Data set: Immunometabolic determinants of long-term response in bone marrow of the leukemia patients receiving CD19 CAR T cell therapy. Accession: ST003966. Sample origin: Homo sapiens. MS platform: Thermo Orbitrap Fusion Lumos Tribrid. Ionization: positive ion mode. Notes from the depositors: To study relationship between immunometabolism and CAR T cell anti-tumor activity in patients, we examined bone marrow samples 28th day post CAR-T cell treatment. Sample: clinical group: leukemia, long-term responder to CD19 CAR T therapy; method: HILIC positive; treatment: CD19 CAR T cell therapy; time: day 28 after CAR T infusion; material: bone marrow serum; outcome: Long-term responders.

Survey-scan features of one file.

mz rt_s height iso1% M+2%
569.343 100 1.9e5 - -
367.238 100 1.6e5 - -
143.118 100 3.1e5 - -
327.201 100 2.3e5 - -
199.180 100 1.7e5 - -
126.091 101 1.8e6 11 -
546.353 101 7.6e5 43 -
207.110 101 4.7e5 - -
344.262 101 1.9e5 - -
398.327 101 1.8e5 - -
136.062 101 1.8e5 - -
245.070 101 4.9e5 - -
388.254 101 3.5e5 - -
147.076 101 2.9e5 - -
196.145 101 2.3e5 - -
98.060 101 2.0e5 - -
537.879 101 1.6e5 - -
97.076 102 8.4e5 - -
702.562 102 7.3e5 - -
550.628 102 2.7e5 - -
102.055 102 2.4e5 - -
124.076 102 2.4e5 - -
762.591 102 2.0e5 - -
208.133 102 1.7e5 - -
102.128 102 1.3e6 - -
191.154 102 2.3e5 - -
360.238 102 2.0e5 - -
100.076 103 1.4e6 - -
511.359 103 3.1e5 - -
499.348 103 2.4e5 - -
780.553 103 2.2e5 - -
432.280 103 1.9e5 - -
168.065 103 1.7e5 - -
178.288 104 7.9e5 - -
159.068 104 2.0e5 - -
208.153 105 4.4e5 - -
342.246 105 4.8e5 - -
175.034 105 2.0e5 - -
246.152 106 2.7e5 - -
299.162 106 1.8e5 - -
336.311 106 1.7e5 - -
102.128 107 1.4e6 - -
114.091 107 1.0e6 - -
194.118 107 9.4e5 - -
484.254 107 6.0e5 - -
156.068 107 2.6e5 - -
120.044 107 2.5e5 - -
394.353 107 2.1e5 - -
310.201 107 1.9e5 - -
290.269 107 1.8e5 - -
526.431 107 1.8e5 - -
491.283 109 1.9e5 - -
368.316 109 1.6e5 - -
157.076 109 1.5e6 - -
326.378 109 7.4e5 - -
178.289 109 7.2e5 - -
378.170 109 3.8e5 - -
253.021 110 5.7e5 - -
264.173 110 3.4e5 - -
115.050 110 2.8e5 - -
537.191 110 2.4e5 - -
354.337 110 2.2e5 - -
219.175 110 2.1e5 - -
270.243 110 2.1e5 - -
413.217 110 1.7e5 - -
126.136 111 7.4e5 - -
152.071 111 2.1e5 - -
281.140 111 1.6e5 - -
261.087 112 1.9e5 - -
204.066 112 1.9e5 - -
96.044 112 6.7e5 - -
80.131 113 5.5e5 - -
155.060 113 1.8e5 - -
478.329 113 1.8e5 - -
211.993 113 3.6e5 - -
232.998 113 2.1e5 - -
243.183 114 3.9e5 51 -
224.176 114 2.0e5 - -
360.362 114 1.6e5 - -
99.055 114 4.9e5 - -
203.081 114 4.7e5 - -
171.055 114 2.5e5 - -
319.285 114 1.7e5 - -
147.063 115 2.0e5 - -
579.257 115 1.8e5 - -
332.331 116 5.8e5 28 -
318.134 116 5.4e5 - -
264.146 116 4.0e5 - -
575.256 116 2.8e5 - -
229.004 117 1.2e6 - -
606.286 117 2.3e5 - -
114.091 117 1.1e6 - -
178.086 117 1.7e5 - -
174.149 117 1.6e5 - -
172.087 118 3.0e5 - -
376.233 118 2.4e5 - -
192.159 119 1.7e6 10 -
482.360 119 2.3e5 - -
115.075 119 1.6e5 - -
254.018 119 1.6e5 - -
96.044 119 9.5e5 - -
136.039 119 3.0e5 - -
304.300 119 2.2e5 - -
116.107 119 1.6e5 - -
146.060 120 1.7e6 - -
288.254 120 1.6e6 - -
285.094 120 1.0e6 - -
174.079 120 7.1e5 18 -
280.154 120 3.9e5 - -
283.108 120 3.3e5 - -
146.079 120 2.4e5 - -
296.170 120 1.8e5 - -
468.389 120 1.7e5 - -
233.092 120 2.6e5 - -
102.128 121 1.4e6 - -
178.290 121 5.1e5 - -
271.014 121 3.2e5 - -
300.134 121 1.0e6 19 -
161.071 121 3.1e5 - -
296.132 121 2.2e5 - -
174.075 121 1.9e5 - -
108.044 121 1.8e5 - -
547.358 121 1.6e5 - -
391.167 121 1.6e5 - -
177.066 122 1.0e6 10 -
189.066 122 2.2e5 - -
284.331 122 1.7e5 - -
154.050 123 1.8e6 - -
107.049 123 7.6e5 - -
101.060 123 1.8e5 - -
72.081 123 1.6e5 - -
104.992 123 5.0e5 - -
186.994 123 3.1e5 - -
158.964 123 2.6e5 - -
374.232 123 1.6e5 - -
412.321 124 1.4e6 28 -
160.097 124 4.5e5 - -
255.113 124 3.1e5 - -
131.060 124 1.6e5 - -
287.110 124 2.1e5 - -
283.079 124 1.9e5 - -
689.559 124 1.8e5 - -
114.091 125 1.3e6 - -
179.118 125 7.6e5 - -
168.983 125 3.1e5 - -
174.055 125 1.9e5 - -
506.275 125 1.8e5 - -
102.128 126 1.5e6 - -
178.289 126 7.3e5 - -
338.158 126 3.9e5 - -
216.077 126 2.5e5 - -
132.044 126 9.3e5 - -
118.065 126 5.8e5 - -
176.090 126 4.9e5 - -
183.113 126 3.9e5 - -
228.020 126 3.9e5 - -
250.025 126 3.1e5 - -
331.217 126 1.6e5 - -
113.046 127 2.3e5 - -
478.329 127 1.9e5 - -
89.060 127 1.6e5 - -
97.076 128 8.1e5 - -
534.257 128 1.6e5 - -
148.097 128 8.7e5 - -
158.060 128 7.7e5 - -
79.042 128 3.2e5 - -
256.300 128 2.9e5 - -
210.009 128 2.5e5 - -
264.181 128 1.7e5 - -
122.071 129 2.5e5 - -
576.259 129 1.8e5 - -
83.060 130 1.1e6 - -
264.173 130 3.8e5 - -
276.098 130 1.0e6 12 -
129.066 130 2.8e5 - -
84.044 130 1.8e5 - -
520.254 130 1.7e5 - -
578.254 131 3.8e5 - -
300.290 131 1.9e5 - -
403.136 131 1.6e5 - -
178.288 131 6.1e5 - -
225.135 131 1.7e5 - -
330.157 131 1.6e5 - -
83.060 132 1.8e6 - -
170.071 132 9.8e5 14 -
137.107 132 1.8e5 - -
174.149 132 1.7e5 - -
124.087 132 1.4e6 - -
192.159 132 1.3e6 11 -
97.076 132 8.9e5 - -
233.993 132 3.6e5 - -
533.255 133 8.4e5 - -
376.233 133 2.2e5 - -
140.082 133 1.6e5 - -
146.081 134 1.8e6 - -
147.076 134 1.2e6 - -
121.065 134 4.9e5 - -
84.081 134 2.5e5 - -
125.071 136 9.8e5 - -
254.108 136 1.7e5 - -
